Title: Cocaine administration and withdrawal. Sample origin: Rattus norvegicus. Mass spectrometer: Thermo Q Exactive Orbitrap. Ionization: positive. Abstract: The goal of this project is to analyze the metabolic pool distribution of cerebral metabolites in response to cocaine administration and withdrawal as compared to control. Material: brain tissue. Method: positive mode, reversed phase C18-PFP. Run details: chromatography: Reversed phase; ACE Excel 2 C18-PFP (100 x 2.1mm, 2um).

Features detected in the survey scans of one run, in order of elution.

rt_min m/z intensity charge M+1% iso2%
6.03 565.4 3.3e4 - - -
6.03 538.1 3.2e4 - - -
6.03 632.3 3.1e4 - - -
6.03 582.3 2.5e4 - - -
6.03 577.1 2.4e4 - - -
6.03 563.4 2.4e4 - - -
6.03 334.7 9.3e4 1 25 -
6.03 661.3 9.0e4 1 32 30
6.03 314.7 7.9e4 - - -
6.03 251.1 7.9e4 - - -
6.03 288.0 7.0e4 - - -
6.03 282.1 6.5e4 - - -
6.03 256.2 6.5e4 - - -
6.03 312.9 5.3e4 - - -
6.03 268.1 5.1e4 - - -
6.03 273.0 4.7e4 - - -
6.03 299.0 4.5e4 - - -
6.03 393.0 4.0e4 - - -
6.03 260.9 3.9e4 - - -
6.03 316.8 3.7e4 - - -
6.03 391.0 3.4e4 - - -
6.03 356.5 3.4e4 - - -
6.03 549.5 3.2e4 - - -
6.03 567.3 3.1e4 - - -
6.03 659.3 3.0e4 - - -
6.03 927.5 2.9e4 - - -
6.03 537.8 2.8e4 - - -
6.03 546.2 2.6e4 - - -
6.03 309.0 2.5e4 - - -
6.03 575.3 2.5e4 - - -
6.03 379.0 2.4e4 - - -
6.04 274.9 9.1e4 - - -
6.04 203.0 6.8e4 - - -
6.04 242.9 6.4e4 - - -
6.04 248.9 5.6e4 - - -
6.04 271.0 5.4e4 - - -
6.04 424.5 4.4e4 - - -
6.04 284.0 3.9e4 - - -
6.04 193.0 3.8e4 - - -
6.04 422.4 3.5e4 - - -
6.04 312.0 3.4e4 - - -
6.04 568.3 3.3e4 - - -
6.04 562.1 3.2e4 - - -
6.04 564.2 3.0e4 - - -
6.04 296.1 3.0e4 - - -
6.04 336.9 2.9e4 - - -
6.04 260.0 2.9e4 - - -
6.04 191.1 2.8e4 - - -
6.04 354.5 2.7e4 - - -
6.04 849.5 2.6e4 - - -
6.04 430.5 2.5e4 - - -
6.04 359.0 2.5e4 - - -
6.04 657.9 2.5e4 - - -
6.04 280.4 2.4e4 - - -
6.04 700.7 2.4e4 - - -
6.04 699.0 2.4e4 - - -
6.05 229.0 3.4e4 - - -
6.05 192.1 3.0e4 - - -
6.05 95.8 5.3e4 - - -
6.05 262.2 4.1e4 - - -
6.05 896.5 2.7e4 - - -
6.05 544.1 2.7e4 - - -
6.05 593.2 2.6e4 - - -
6.06 300.1 7.3e4 - - -
6.06 320.8 2.7e4 - - -
6.06 439.0 2.6e4 - - -
6.06 451.2 2.4e4 - - -
6.07 609.4 1.1e5 - - -
6.07 951.4 2.6e4 - - -
6.07 409.0 1.1e5 - - -
6.07 640.1 4.5e4 - - -
6.07 281.3 4.0e4 - - -
6.07 376.1 3.6e4 - - -
6.07 412.1 3.6e4 - - -
6.07 450.3 3.3e4 - - -
6.07 486.3 3.2e4 1 44 -
6.08 682.3 3.1e4 - - -
6.08 316.0 2.9e4 - - -
6.08 283.7 2.8e4 - - -
6.08 553.4 2.6e4 - - -
6.08 338.1 2.4e4 - - -
6.09 408.4 2.4e4 - - -
6.10 101.2 8.9e4 - - -
6.10 88.2 2.9e4 - - -
6.10 164.2 2.6e4 - - -
6.11 927.5 4.0e4 - - -
6.11 308.3 2.5e4 - - -
6.11 728.2 5.6e4 1 53 -
6.12 606.3 4.5e4 - - -
6.12 586.0 2.9e4 - - -
6.13 659.6 1.1e5 - - -
6.13 894.4 5.3e4 1 74 -
6.13 641.4 5.2e4 - - -
6.13 404.2 3.9e4 - - -
6.13 868.4 3.4e4 - - -
6.13 598.4 3.1e4 - - -
6.13 272.1 3.1e4 - - -
6.13 415.0 3.1e4 - - -
6.13 281.5 2.9e4 - - -
6.13 715.2 2.8e4 - - -
